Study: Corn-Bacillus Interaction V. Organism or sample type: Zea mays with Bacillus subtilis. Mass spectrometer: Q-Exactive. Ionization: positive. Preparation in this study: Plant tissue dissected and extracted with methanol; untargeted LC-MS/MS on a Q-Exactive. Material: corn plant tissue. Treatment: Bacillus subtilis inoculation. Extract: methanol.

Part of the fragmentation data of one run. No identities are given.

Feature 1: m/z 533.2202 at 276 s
383.211 ... 100
287.055 ... 86
351.185 ... 65
519.203 ... 54
487.176 ... 29
384.215 ... 29
353.205 ... 21
365.206 ... 21
352.195 ... 18
369.200 ... 17
520.219 ... 17
488.188 ... 14
186.970 ... 14
147.046 ... 8
501.198 ... 8
469.173 ... 7
333.179 ... 6
406.234 ... 6
371.216 ... 6
184.076 ... 6
439.241 ... 6
354.209 ... 6
459.191 ... 5
293.214 ... 5
172.954 ... 5
228.981 ... 5
353.164 ... 5
242.997 ... 4
116.108 ... 4
95.051 ... 3

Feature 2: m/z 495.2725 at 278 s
277.221 ... 100
351.261 ... 77
165.130 ... 54
113.098 ... 49
383.280 ... 48
85.102 ... 42
169.029 ... 39
113.001 ... 36
81.071 ... 27
95.087 ... 27
147.119 ... 23
352.264 ... 21
309.243 ... 21
83.087 ... 21
278.225 ... 20
111.082 ... 18
133.103 ... 15
121.103 ... 14
384.291 ... 13
93.071 ... 13
259.211 ... 13
163.114 ... 12
149.099 ... 12
91.056 ... 11
105.071 ... 11
295.232 ... 11
135.119 ... 10
79.055 ... 10
109.103 ... 10
249.226 ... 10
447.358 ... 9
151.114 ... 9
119.087 ... 9
107.087 ... 9
277.189 ... 8
161.135 ... 8

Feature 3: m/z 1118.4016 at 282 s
147.044 ... 100
245.081 ... 75
399.144 ... 16
167.070 ... 11
246.084 ... 11
119.049 ... 11
563.191 ... 10
367.117 ... 10
148.047 ... 8
339.123 ... 7
181.050 ... 6
368.123 ... 5
91.054 ... 5
417.154 ... 5
307.096 ... 4
400.147 ... 4
335.097 ... 3
384.127 ... 3
217.089 ... 3
107.050 ... 3
381.141 ... 3
233.084 ... 3
207.068 ... 3
564.205 ... 3
573.221 ... 2

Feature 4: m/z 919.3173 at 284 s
147.044 ... 100
573.212 ... 19
119.049 ... 14
167.073 ... 13
207.066 ... 10
574.219 ... 9
245.081 ... 8
148.049 ... 8
161.060 ... 8
91.054 ... 5
349.107 ... 5
191.073 ... 5
351.129 ... 5
181.052 ... 4
205.089 ... 4
179.073 ... 4
193.089 ... 3
107.050 ... 3
381.140 ... 3
541.197 ... 3
367.122 ... 3
419.156 ... 3
369.138 ... 3
217.088 ... 3
399.148 ... 3

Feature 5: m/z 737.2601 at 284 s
147.044 ... 100
573.212 ... 27
207.065 ... 15
119.049 ... 13
574.217 ... 13
349.107 ... 11
148.049 ... 10
179.073 ... 7
91.055 ... 7
351.128 ... 6
597.493 ... 3
81.071 ... 3
323.096 ... 3
95.086 ... 3
205.088 ... 3
350.117 ... 2
184.076 ... 2
323.132 ... 2
542.199 ... 2
320.106 ... 2
191.073 ... 2
319.101 ... 2
549.495 ... 2

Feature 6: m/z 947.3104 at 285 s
161.060 ... 100
133.065 ... 39
783.264 ... 33
147.044 ... 33
105.070 ... 26
207.065 ... 25
193.086 ... 20
784.267 ... 19
162.063 ... 11
205.047 ... 11
191.070 ... 11
175.037 ... 10
189.055 ... 9
591.185 ... 7
119.051 ... 6
429.153 ... 6
115.054 ... 5
380.124 ... 5
179.073 ... 4
947.306 ... 4
215.068 ... 4
177.057 ... 4
91.055 ... 4
184.052 ... 3
427.143 ... 3
134.070 ... 3
903.334 ... 3
351.126 ... 3
320.107 ... 3
592.202 ... 3
106.074 ... 3
208.072 ... 3
148.050 ... 3
131.051 ... 3
785.280 ... 3
381.137 ... 3

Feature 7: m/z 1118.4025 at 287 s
147.044 ... 100
245.081 ... 74
399.144 ... 15
167.070 ... 12
246.084 ... 11
367.117 ... 10
563.191 ... 10
119.049 ... 10
148.048 ... 8
417.162 ... 8
339.129 ... 7
307.102 ... 5
400.154 ... 5
245.058 ... 4
233.083 ... 2
91.055 ... 2
323.096 ... 2
181.052 ... 2

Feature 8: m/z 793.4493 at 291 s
437.194 ... 100
438.197 ... 29
379.246 ... 13
380.249 ... 3
439.200 ... 3

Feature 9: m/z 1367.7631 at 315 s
471.248 ... 100
134.982 ... 59
337.273 ... 23
472.251 ... 23
359.256 ... 8
338.277 ... 5
81.070 ... 5
95.086 ... 4
109.101 ... 2

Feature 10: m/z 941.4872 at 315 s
493.230 ... 100
494.233 ... 27
156.964 ... 27
461.204 ... 14
124.938 ... 8
212.990 ... 4
462.207 ... 3
495.236 ... 3
337.273 ... 3
325.211 ... 2

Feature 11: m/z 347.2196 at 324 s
347.219 ... 100
347.179 ... 5

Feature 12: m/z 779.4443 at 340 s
184.073 ... 100
667.454 ... 43
668.458 ... 20
86.096 ... 13
779.444 ... 11
146.982 ... 6
125.000 ... 6
669.460 ... 4
349.198 ... 3
134.982 ... 3
185.077 ... 3
597.485 ... 2

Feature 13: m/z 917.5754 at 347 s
551.266 ... 100
552.270 ... 58
639.282 ... 42
621.271 ... 33
917.577 ... 20
589.245 ... 19
640.285 ... 17
622.275 ... 16
553.274 ... 13
590.246 ... 9
607.258 ... 8
579.258 ... 8
487.214 ... 7
529.226 ... 7
561.250 ... 6
641.281 ... 6
638.272 ... 6
623.253 ... 6
479.244 ... 6
537.250 ... 5
609.265 ... 5
608.270 ... 5
547.243 ... 5
562.265 ... 5
900.590 ... 5
899.585 ... 4
503.254 ... 4
293.134 ... 4
565.257 ... 4
530.241 ... 4
488.225 ... 4
501.241 ... 4
830.587 ... 3
580.275 ... 3
533.262 ... 3
578.266 ... 3

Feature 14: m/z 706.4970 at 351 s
495.266 ... 100
439.203 ... 67
607.391 ... 52
551.328 ... 49
383.141 ... 40
663.454 ... 36
496.269 ... 26
608.394 ... 18
327.077 ... 17
440.207 ... 16
552.331 ... 15
664.457 ... 13
576.506 ... 10
384.144 ... 8
577.510 ... 5
81.070 ... 3
497.273 ... 3
95.085 ... 3
609.398 ... 3
328.080 ... 2
134.982 ... 2
665.460 ... 2
595.470 ... 2

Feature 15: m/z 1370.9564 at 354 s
495.266 ... 100
551.328 ... 49
439.203 ... 48
663.454 ... 45
607.391 ... 38
496.269 ... 38
664.457 ... 25
552.332 ... 23
383.141 ... 19
608.395 ... 18
440.207 ... 16
497.273 ... 6
327.078 ... 5
384.144 ... 5
665.461 ... 4
708.512 ... 4
553.334 ... 4
609.399 ... 3
597.487 ... 2
441.210 ... 2

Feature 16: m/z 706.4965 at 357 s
495.266 ... 100
439.203 ... 62
551.328 ... 49
607.391 ... 45
383.141 ... 33
663.453 ... 31
496.269 ... 29
608.394 ... 17
552.331 ... 16
440.206 ... 15
664.457 ... 13
327.078 ... 12
384.144 ... 6
576.507 ... 5
497.272 ... 3
609.398 ... 3
577.509 ... 3
553.332 ... 3
665.459 ... 2
328.081 ... 2

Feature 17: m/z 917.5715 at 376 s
639.282 ... 100
565.244 ... 88
579.261 ... 85
503.244 ... 85
917.573 ... 50
580.264 ... 49
566.246 ... 43
640.285 ... 42
504.248 ... 38
465.228 ... 31
552.274 ... 29
521.257 ... 27
607.256 ... 22
581.278 ... 16
480.264 ... 14
553.283 ... 13
479.253 ... 12
491.216 ... 11
477.274 ... 11
641.304 ... 11
466.241 ... 10
551.267 ... 8
885.564 ... 6
522.265 ... 5
535.281 ... 4
547.241 ... 4
886.560 ... 4
548.245 ... 4
105.070 ... 3
81.071 ... 3
83.086 ... 3
632.043 ... 3
95.086 ... 3
277.183 ... 3
354.683 ... 3
92.053 ... 3

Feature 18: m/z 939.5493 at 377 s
556.195 ... 100
629.225 ... 80
557.198 ... 48
630.227 ... 39
497.182 ... 20
661.249 ... 16
558.197 ... 15
631.222 ... 14
569.213 ... 9
524.177 ... 6
498.195 ... 6
597.210 ... 3
570.214 ... 3
662.261 ... 3
81.070 ... 2
663.250 ... 2
601.228 ... 2
864.505 ... 2
107.086 ... 2
177.057 ... 2

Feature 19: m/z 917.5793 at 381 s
639.283 ... 100
579.261 ... 92
565.245 ... 92
503.244 ... 87
640.285 ... 59
580.266 ... 48
917.574 ... 44
641.294 ... 39
552.274 ... 38
566.249 ... 38
581.275 ... 35
465.230 ... 35
504.247 ... 35
521.255 ... 30
607.252 ... 23
480.253 ... 20
522.268 ... 12
466.239 ... 11
491.217 ... 10
547.245 ... 10
885.560 ... 10
479.250 ... 9
551.267 ... 7
609.280 ... 6
553.283 ... 6
606.256 ... 5
886.564 ... 5
511.245 ... 4
567.263 ... 4
477.271 ... 4
535.272 ... 4
97.102 ... 3
571.253 ... 3
599.256 ... 3
505.256 ... 3
481.264 ... 3

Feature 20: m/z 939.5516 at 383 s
556.196 ... 100
629.226 ... 79
557.199 ... 58
630.229 ... 42
497.191 ... 15
558.195 ... 14
601.231 ... 13
661.247 ... 13
631.228 ... 12
602.234 ... 11
498.193 ... 9
603.245 ... 8
527.216 ... 7
569.212 ... 4
662.262 ... 3
597.205 ... 3
524.180 ... 3
663.258 ... 2
570.223 ... 2
601.323 ... 2
774.911 ... 2
117.092 ... 2
539.330 ... 2
525.223 ... 2

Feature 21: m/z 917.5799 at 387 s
503.244 ... 100
639.282 ... 99
579.261 ... 99
565.245 ... 91
580.265 ... 52
640.285 ... 51
917.578 ... 47
504.248 ... 46
521.256 ... 44
552.272 ... 38
566.249 ... 37
465.229 ... 37
607.256 ... 37
581.273 ... 26
641.295 ... 25
885.551 ... 23
886.554 ... 20
547.235 ... 19
479.247 ... 16
480.248 ... 14
608.262 ... 14
522.269 ... 13
491.206 ... 13
466.242 ... 11
553.285 ... 10
477.273 ... 10
535.281 ... 9
548.250 ... 9
606.265 ... 9
537.259 ... 8
609.281 ... 8
551.273 ... 8
520.260 ... 7
887.580 ... 4
505.254 ... 4
799.563 ... 4

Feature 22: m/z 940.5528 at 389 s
556.196 ... 100
557.197 ... 100
630.229 ... 82
629.227 ... 74
558.196 ... 54
631.227 ... 43
602.234 ... 26
603.230 ... 23
497.181 ... 18
683.365 ... 17
661.262 ... 15
662.263 ... 15
587.269 ... 12
498.194 ... 11
569.214 ... 10
526.220 ... 6
85.029 ... 6
499.189 ... 6
527.220 ... 6
632.239 ... 6
571.219 ... 5
661.368 ... 5
601.238 ... 5
570.221 ... 5
663.260 ... 4
434.190 ... 4
559.214 ... 4
604.246 ... 4
95.087 ... 4
378.191 ... 3
662.364 ... 3
97.029 ... 3
554.225 ... 3
81.071 ... 3
332.739 ... 3
332.188 ... 3

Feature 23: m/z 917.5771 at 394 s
503.244 ... 100
565.245 ... 69
579.261 ... 68
639.282 ... 67
607.256 ... 39
580.264 ... 37
885.554 ... 34
552.272 ... 34
504.247 ... 32
917.575 ... 28
465.229 ... 28
640.285 ... 27
886.557 ... 26
521.255 ... 26
547.235 ... 23
566.250 ... 21
621.271 ... 18
608.260 ... 17
480.252 ... 14
606.250 ... 14
522.259 ... 13
548.251 ... 11
466.230 ... 11
553.279 ... 10
491.219 ... 8
561.259 ... 8
581.278 ... 8
479.254 ... 8
535.281 ... 8
477.274 ... 7
622.285 ... 7
520.255 ... 7
799.564 ... 6
476.267 ... 5
589.251 ... 5
537.258 ... 5

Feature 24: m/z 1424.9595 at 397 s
539.242 ... 100
540.245 ... 52
894.559 ... 19
893.557 ... 17
553.389 ... 17
313.180 ... 11
541.247 ... 9
615.259 ... 8
554.392 ... 7
299.061 ... 5
895.557 ... 5
91.057 ... 4
239.095 ... 4
539.164 ... 4
616.273 ... 4
167.058 ... 3
225.047 ... 3
355.076 ... 3
359.036 ... 3
314.189 ... 2
510.209 ... 2
538.243 ... 2

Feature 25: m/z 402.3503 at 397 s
402.349 ... 100
177.091 ... 89
137.060 ... 67
138.068 ... 42
136.052 ... 28
150.068 ... 19
178.095 ... 11
163.076 ... 9
191.107 ... 6
192.114 ... 5
139.072 ... 5
83.086 ... 3
149.061 ... 3
97.102 ... 3
121.067 ... 3
108.058 ... 2
149.098 ... 2
111.118 ... 2
124.053 ... 2

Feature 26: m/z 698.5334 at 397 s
630.543 ... 100
631.548 ... 56
264.272 ... 11
632.562 ... 10
117.092 ... 7
124.082 ... 4
89.061 ... 4
146.095 ... 3
102.069 ... 3
95.087 ... 3
87.045 ... 3
81.071 ... 3
109.102 ... 3
119.087 ... 3
265.277 ... 3
652.538 ... 3
80.055 ... 3
161.135 ... 2
252.942 ... 2
223.126 ... 2
97.020 ... 2

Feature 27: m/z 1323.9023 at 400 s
539.241 ... 100
540.245 ... 34
893.563 ... 21
539.166 ... 7
894.573 ... 6
615.269 ... 4
987.609 ... 4
189.051 ... 3
158.939 ... 3
446.383 ... 3
151.065 ... 3

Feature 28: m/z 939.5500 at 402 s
556.196 ... 100
629.226 ... 88
557.198 ... 51
630.229 ... 43
631.226 ... 17
558.197 ... 16
497.181 ... 14
661.251 ... 10
498.196 ... 9
570.210 ... 8
662.269 ... 8
569.213 ... 7
663.258 ... 6
629.129 ... 3
496.181 ... 2
682.360 ... 2
587.228 ... 2

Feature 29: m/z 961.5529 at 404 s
539.242 ... 100
540.245 ... 39
561.225 ... 19
893.545 ... 9
894.557 ... 9
562.225 ... 7
541.257 ... 5
619.243 ... 5
615.269 ... 5
683.374 ... 4
510.214 ... 4
539.127 ... 3
337.279 ... 2

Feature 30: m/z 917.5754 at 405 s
503.244 ... 100
639.282 ... 78
579.260 ... 78
565.244 ... 73
885.553 ... 62
607.254 ... 60
886.558 ... 49
504.248 ... 42
580.264 ... 40
917.578 ... 38
552.273 ... 36
640.285 ... 36
521.255 ... 35
465.229 ... 32
566.248 ... 31
547.234 ... 28
606.247 ... 24
608.258 ... 22
548.239 ... 16
553.275 ... 14
477.266 ... 14
522.258 ... 13
491.217 ... 13
466.231 ... 13
520.250 ... 12
480.254 ... 12
479.244 ... 11
799.549 ... 11
641.289 ... 10
887.559 ... 9
551.274 ... 9
581.278 ... 8
501.237 ... 7
535.279 ... 7
800.572 ... 6
621.284 ... 6

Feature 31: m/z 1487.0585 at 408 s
539.242 ... 100
540.245 ... 49
893.557 ... 15
894.559 ... 13
541.248 ... 8
615.257 ... 5
895.564 ... 4
539.165 ... 4
510.202 ... 3
616.263 ... 3

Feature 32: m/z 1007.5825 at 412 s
939.602 ... 100
940.605 ... 64
683.361 ... 19
941.605 ... 11
684.379 ... 10
405.146 ... 9
659.376 ... 9
556.209 ... 9
521.316 ... 7
629.237 ... 6
95.086 ... 3
85.029 ... 3
91.040 ... 2
81.071 ... 2
557.209 ... 2

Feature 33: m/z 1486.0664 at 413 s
539.242 ... 100
540.245 ... 31
893.556 ... 18
894.559 ... 10
615.258 ... 6
510.202 ... 2

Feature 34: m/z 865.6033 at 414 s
865.593 ... 100
409.199 ... 54
593.277 ... 48
533.253 ... 44
847.597 ... 33
848.604 ... 31
477.272 ... 27
731.475 ... 25
534.266 ... 11
594.286 ... 10
257.083 ... 10
592.277 ... 9
410.205 ... 9
383.187 ... 8
697.448 ... 8
402.787 ... 7
435.527 ... 7
634.706 ... 6

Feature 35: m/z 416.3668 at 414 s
151.076 ... 100
416.365 ... 61
191.107 ... 27
150.068 ... 23
152.083 ... 14
192.113 ... 5
164.085 ... 4
119.087 ... 4
177.093 ... 4
122.074 ... 3
107.050 ... 2

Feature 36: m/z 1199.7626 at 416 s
219.175 ... 100
220.178 ... 9
751.826 ... 6
122.859 ... 5
593.109 ... 5
110.105 ... 5
85.112 ... 5

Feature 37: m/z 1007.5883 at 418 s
939.602 ... 100
940.607 ... 71
556.194 ... 22
683.374 ... 17
941.627 ... 15
405.142 ... 7
630.237 ... 6
659.375 ... 6
629.237 ... 5
684.375 ... 5
497.315 ... 5
109.102 ... 4
575.038 ... 4
968.074 ... 4
406.191 ... 3
460.387 ... 3
490.748 ... 3
127.955 ... 3
535.410 ... 3
